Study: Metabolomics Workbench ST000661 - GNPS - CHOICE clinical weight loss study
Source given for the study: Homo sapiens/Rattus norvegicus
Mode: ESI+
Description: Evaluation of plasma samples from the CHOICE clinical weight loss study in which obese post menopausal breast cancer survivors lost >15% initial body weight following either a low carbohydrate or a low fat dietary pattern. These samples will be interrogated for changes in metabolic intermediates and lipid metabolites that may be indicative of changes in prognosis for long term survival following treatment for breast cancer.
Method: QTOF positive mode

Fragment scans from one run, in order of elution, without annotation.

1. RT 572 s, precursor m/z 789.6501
# > 70 %
468.4126	600.5012	772.6472
# 30–70 %
184.0733	467.4065	492.4102	515.4052	516.4112	576.5002	787.1755
# 10–30 %
185.0840	269.2238	285.2308	287.2364	494.4290	516.3838	575.5140	576.5245	599.4991	604.5437
# ≤ 10 %
59.0637	184.0927	185.0734	203.1783	229.1844	319.2652	487.3797	574.4903

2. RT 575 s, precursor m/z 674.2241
# > 70 %
614.1790	616.1727
# 10–30 %
674.2212
# ≤ 10 %
555.1573	557.1611	557.1924	616.1243	618.0321	638.1458	638.1603

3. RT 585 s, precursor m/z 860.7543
# > 70 %
860.7553
# 10–30 %
842.7384
# ≤ 10 %
429.3650	545.4461	545.4644	547.4634	549.4882	551.5030	556.5400	561.4847	563.4348	563.5042	573.4922	575.5059	576.4161	587.5062	589.5165	597.4777	599.5038	601.5155	603.5410	677.5375	782.5687	826.7108	827.7228	842.8212	843.7166	858.0430

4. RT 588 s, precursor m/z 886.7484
# > 70 %
575.5017	886.7396
# 10–30 %
869.7202
# ≤ 10 %
573.4925	577.5200	589.5102	599.5018	613.4825	627.5381

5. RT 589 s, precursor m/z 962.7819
# > 70 %
962.7812
# 10–30 %
625.5178	651.5339
# ≤ 10 %
59.0637	269.2281	339.2896	517.3507	518.3591	615.4988	621.4929	623.5073	639.4946	641.5089	645.4825	649.5165	673.4842	830.6610	858.6912	860.6827	877.7242	880.7474	902.7532	927.7379	927.7903	945.7628	945.8269	947.7023	947.7474

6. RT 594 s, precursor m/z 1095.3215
# > 70 %
1095.3246
# 30–70 %
673.5198
# ≤ 10 %
59.0639	287.2440	361.2727	387.2868	387.3109	647.5055	821.6720	859.0059	901.7659	1010.4566	1044.0020

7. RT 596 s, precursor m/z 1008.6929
# > 70 %
950.7289	1008.6863
# 30–70 %
949.7230
# 10–30 %
645.4812
# ≤ 10 %
623.4969	669.4775	850.6993	923.6970

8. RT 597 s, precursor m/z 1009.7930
# > 70 %
949.7252
# 30–70 %
951.7298	1009.7997
# ≤ 10 %
623.5070	647.4967	924.7111	1006.5115

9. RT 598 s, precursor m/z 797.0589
# > 70 %
603.0288
# 30–70 %
523.4714	797.0621
# 10–30 %
551.5020
# ≤ 10 %
340.9027	409.0297	411.0583	427.0110	495.4341	496.4402	497.4467	500.9226	518.9348	521.4508	522.4550	524.4880	550.4919	578.5214	579.5251

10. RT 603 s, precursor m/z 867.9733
# > 70 %
580.5357	853.7249
# 30–70 %
566.5219	575.5114	597.4798	835.7373	853.7526
# 10–30 %
288.2432	339.2917	552.5026	562.4921	565.5102	565.5457	579.5123	579.5388	587.4926	593.5612	594.5432	608.5688	625.5086	692.6588	849.7169	850.7939	867.9850
# ≤ 10 %
576.5057	599.4944	600.5206	624.4930

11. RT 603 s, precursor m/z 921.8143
# > 70 %
576.5078	600.5068	904.7475
# 30–70 %
575.5037	599.5029	624.5072	626.5225
# 10–30 %
573.4875	574.4910	602.5225	622.4913	623.5027	625.5203	648.5062	918.8490
# ≤ 10 %
269.2270	287.2377	311.2380	313.2736	337.2749	339.2895	340.2932	597.4874	601.5187	621.4902	647.5023	650.5229	886.7381

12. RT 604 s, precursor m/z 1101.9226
# > 70 %
1101.9271
# 10–30 %
184.0734
# ≤ 10 %
195.0373	337.2752	577.5191	578.5245	605.5551	606.5545	623.4032	623.5013	625.5156	649.5164	671.4988	673.5316	797.6885	799.7467	799.7935	800.7596	801.7653	801.8051	802.7761	827.7811	828.7886	907.7705	907.8012	953.7739	970.7791	1084.8551

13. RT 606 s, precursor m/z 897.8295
# > 70 %
600.5065
# 30–70 %
598.4908	599.5029	602.5212	880.7462
# 10–30 %
576.5060	597.4873	601.5182
# ≤ 10 %
243.2110	261.2205	263.2368	337.2739	338.2768	339.2897	547.4711	548.4748	575.5028	624.5071	626.5225	652.5361	862.7338	894.9299

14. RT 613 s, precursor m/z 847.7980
# > 70 %
574.4902
# 30–70 %
548.4750	549.4871	550.4904	552.5052	573.4872	576.5060	602.5225
# 10–30 %
547.4714	551.5031	575.5038	601.5183	830.7321
# ≤ 10 %
243.2096	261.2209	263.2357	313.2739	314.2767	546.4604	577.5187	578.5218	603.5341	604.5386	812.7234	845.0669

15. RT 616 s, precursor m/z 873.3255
# > 70 %
575.5024	599.5015
# 30–70 %
577.5183
# 10–30 %
573.4883	855.7419
# ≤ 10 %
261.2217	263.2383	313.2748	337.2764	339.2893	576.5069	578.5234	600.5087	601.5141	837.7336	856.7440

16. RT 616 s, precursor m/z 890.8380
# > 70 %
877.7238
# 10–30 %
264.2675	586.5919	591.5293	617.5054
# ≤ 10 %
575.4943	577.5152	579.5326	585.4974	589.5095	590.5180	591.4980	592.5430	593.5135	593.5352	593.5591	597.4708	597.4883	599.4974	602.5276	603.5257	603.5646	605.5400	617.5457	621.4794	634.4892	872.7337	873.7480

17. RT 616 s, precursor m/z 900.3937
# > 70 %
602.5212
# 30–70 %
599.5017	600.5049	601.5175	882.7610
# 10–30 %
603.5277	883.7662
# ≤ 10 %
263.2355	339.2878	576.5125	604.5422	625.5223	626.5229	864.7543	896.9409	898.7861

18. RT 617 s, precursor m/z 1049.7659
# > 70 %
195.0361	1049.7650
# 10–30 %
702.5623
# ≤ 10 %
135.1161	168.9834	184.0826	701.5615	813.7058	877.7116	903.7434	904.7148	943.7460	954.7764	1032.7783

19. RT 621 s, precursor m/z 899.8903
# > 70 %
577.5188	578.5222
# 30–70 %
600.5070	626.5222	882.7624
# 10–30 %
287.2375	599.5035	625.5189
# ≤ 10 %
203.1796	204.1833	265.2520	269.2269	270.2300	288.2408	313.2742	314.2774	339.2902	340.2932	575.5030	576.5070	601.5192	602.5211	864.7531	896.9291

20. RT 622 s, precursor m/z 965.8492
# > 70 %
931.7640
# 30–70 %
59.0631	880.7485
# 10–30 %
905.7510
# ≤ 10 %
445.3699	575.5175	603.5458	627.5278	643.4626	643.4814	644.4841	675.5289	845.5446	879.7639	905.6573	907.7665	948.7168	962.7842

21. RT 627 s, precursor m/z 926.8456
# > 70 %
629.5477	909.7843
# 30–70 %
578.5218	579.5248	599.5024	604.5373	605.5399	627.5308
# 10–30 %
577.5174	601.5181	603.5334	624.5052	625.5097	626.5198	628.5370	652.5385	653.5402
# ≤ 10 %
203.1788	269.2261	287.2359	288.2399	313.2574	314.2568	341.3047	342.3078	623.5000	891.7738	923.8623

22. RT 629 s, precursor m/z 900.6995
# > 70 %
601.5183	603.5334
# 30–70 %
599.5028	883.7739
# 10–30 %
627.5339
# ≤ 10 %
263.2370	339.2892	551.5042	575.5005	577.5172	605.5474	865.7603	897.9336

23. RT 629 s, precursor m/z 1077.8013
# > 70 %
195.0359	1077.8040
# ≤ 10 %
116.9683	931.7650	1000.7652	1017.8319	1030.8169	1042.8787

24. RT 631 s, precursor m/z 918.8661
# > 70 %
918.8608
# 10–30 %
614.6234	905.7585
# ≤ 10 %
264.2683	323.1008	392.3954	550.1948	550.2283	575.3912	576.3687	603.5297	605.5469	606.5522	614.5096	617.5190	617.5474	619.5576	620.5739	625.5479	823.4708	858.7006	900.7337	900.8636	902.8427	915.8151

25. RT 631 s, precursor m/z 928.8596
# > 70 %
911.7990
# 30–70 %
578.5227	579.5258	628.5374	629.5436	654.5518	655.5566
# 10–30 %
577.5192	627.5291	630.5549	631.5554
# ≤ 10 %
297.2573	298.2625	313.2732	314.2787	315.2701	316.2710	340.2934	599.5043	600.5076	601.5171	603.5314	604.5389	605.5416	626.5226	653.5486	893.7855	925.8665

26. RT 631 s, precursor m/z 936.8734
# > 70 %
632.6337
# 30–70 %
936.8721
# 10–30 %
264.2684
# ≤ 10 %
614.6226	918.8626

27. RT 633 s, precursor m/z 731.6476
# > 70 %
59.0654
# 30–70 %
184.0738	384.3763	673.5897
# 10–30 %
344.1987	385.3709	386.3721
# ≤ 10 %
159.1159	175.1521	383.3632

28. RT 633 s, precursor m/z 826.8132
# > 70 %
552.5050	553.5088
# 10–30 %
551.5012
# ≤ 10 %
523.4731	524.4730	525.4771	580.5352	581.5393

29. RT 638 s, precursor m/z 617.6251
# > 70 %
617.6239
# 10–30 %
311.2949	365.2661	558.1671
# ≤ 10 %
83.0864	97.1066	123.1157	125.1336	147.1155	153.1286	195.0403	195.1841	227.2021	262.2498	263.2368	265.2539	283.2657	293.2875	355.2855	483.1293	498.1486	499.1314	576.2881	589.5252	599.4650	599.6239	615.5170	615.5485

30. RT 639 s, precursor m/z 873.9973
# > 70 %
576.5055
# 30–70 %
575.5019	600.5048	856.7444
# 10–30 %
574.4894	599.5016	602.5226
# ≤ 10 %
263.2381	337.2724	428.3701	573.4875	578.5246	601.5170	838.7397

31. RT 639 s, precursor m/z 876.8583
# > 70 %
575.5021	577.5173	579.5326	603.5333
# ≤ 10 %
263.2367	605.5473	859.7715	874.0158

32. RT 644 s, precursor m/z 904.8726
# > 70 %
605.5469
# 30–70 %
603.5326
# 10–30 %
589.5545	604.5385	607.5588	619.5270	631.5638
# ≤ 10 %
575.4999	577.5179	602.5221	606.5541	887.8017

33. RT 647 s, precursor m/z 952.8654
# > 70 %
607.5625
# 30–70 %
603.5365	651.5348	653.5473	845.5375	935.8106
# 10–30 %
599.5040	601.5172	605.5473	617.5524	621.2881	631.5693	655.5609	758.5709	845.5682	916.7840
# ≤ 10 %
293.2307	311.2386	619.5481	619.5655	623.5103	863.5413	867.7913	875.5793	883.7642	887.6173	934.8011	949.7789

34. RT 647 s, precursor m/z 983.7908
# > 70 %
983.8014
# ≤ 10 %
551.1863	577.5214	579.5370	605.5522	613.4732	633.5727	641.5083	653.5347	655.5600	671.5126	684.6015	685.6043	686.6166	939.5903

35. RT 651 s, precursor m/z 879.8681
# > 70 %
578.5216	580.5372	606.5535
# 30–70 %
577.5177	579.5331	605.5487
# ≤ 10 %
552.5070	563.5369	564.5402	608.5662	619.5294	620.5328	862.7905	877.0131

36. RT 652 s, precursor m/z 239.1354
# > 70 %
197.0409
# 30–70 %
116.9692	127.0520	154.0841	163.0773	197.0962
# 10–30 %
84.0473	110.0255	117.9727	128.0367	128.0572	155.0448
# ≤ 10 %
59.0628	84.0822	88.9395	105.0348	105.0457	109.0451	113.0331	127.0893	152.0718	170.0841

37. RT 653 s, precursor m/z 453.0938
# > 70 %
259.0656
# 30–70 %
217.0177	453.0920
# ≤ 10 %
156.9612

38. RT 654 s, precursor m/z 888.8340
# > 70 %
591.5690	888.8303
# 30–70 %
589.5524	871.7678
# 10–30 %
601.5176
# ≤ 10 %
561.5226	563.5374	566.5550	567.5643	579.5334	589.5138	603.5317	606.5789	870.7992	870.8348	885.9071

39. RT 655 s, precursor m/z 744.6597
# > 70 %
397.3833
# 30–70 %
744.6649
# 10–30 %
699.5845
# ≤ 10 %
147.1168	189.1622	257.2293	369.3569	603.5266	603.5479

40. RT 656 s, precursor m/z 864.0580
# > 70 %
564.5431
# 30–70 %
563.5391
# 10–30 %
566.5587	604.5382	846.8007
# ≤ 10 %
561.5220	562.5287	565.5538	589.5544	590.5557	603.5353

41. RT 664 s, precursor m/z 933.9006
# > 70 %
636.6008
# 30–70 %
575.5037	576.5058	603.5330	604.5380	632.5686	634.5845	635.5975	660.6003
# 10–30 %
631.5662	633.5809	659.5953
# ≤ 10 %
263.2367	547.4723	548.4745	577.5215	578.5236	605.5511	606.5508	688.6321	916.8424	930.8836	930.9258

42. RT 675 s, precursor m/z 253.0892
# > 70 %
116.9686	195.0362
# 30–70 %
59.0644
# ≤ 10 %
88.9388	114.9522	134.9788	152.9898	253.0902

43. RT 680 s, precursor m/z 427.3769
# > 70 %
185.1183	217.0186
# 30–70 %
139.1130	232.9908	427.3780
# 10–30 %
57.0794	165.0950	175.0788	191.1029	233.0740	245.1662	259.0656	284.1663	324.9036
# ≤ 10 %
71.0885	104.9925	167.1029	173.1300

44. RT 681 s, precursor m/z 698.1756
# > 70 %
638.1591
# 30–70 %
698.1855
# 10–30 %
521.1404	594.1588	656.1675
# ≤ 10 %
636.1414

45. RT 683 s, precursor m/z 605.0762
# > 70 %
217.0179	411.0461
# 10–30 %
605.0708
# ≤ 10 %
587.0571

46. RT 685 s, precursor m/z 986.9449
# > 70 %
601.5180	687.6269	689.6428
# 10–30 %
713.6445	969.8846
# ≤ 10 %
573.4801	603.5317	649.6088	663.6274	685.6179	691.6606	715.6621	901.7206	904.7404	951.8643

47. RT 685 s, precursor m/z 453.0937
# > 70 %
259.0656
# 30–70 %
217.0171	453.0945

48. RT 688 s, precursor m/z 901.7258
# > 70 %
602.5215	901.7162
# 30–70 %
601.5184	604.5371
# 10–30 %
603.5327	884.7747
# ≤ 10 %
263.2394	599.4984	600.5077	621.4848	866.7775	898.9244

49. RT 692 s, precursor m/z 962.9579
# > 70 %
577.5186	663.6282	689.6434
# 10–30 %
605.5497	661.6113
# ≤ 10 %
549.4871	551.5029	579.5337	633.5798	635.5967	717.6752	945.8820	959.8503

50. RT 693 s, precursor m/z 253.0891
# > 70 %
116.9687	195.0359
# 30–70 %
59.0643
# ≤ 10 %
88.9386	114.9528	134.9786	152.9902	253.0899

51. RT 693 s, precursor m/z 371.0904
# > 70 %
195.0361
# 30–70 %
116.9684	329.0082
# 10–30 %
268.9476	310.9953
# ≤ 10 %
134.9763	161.0355	184.8536	237.0852	266.9973	353.0438	355.0705
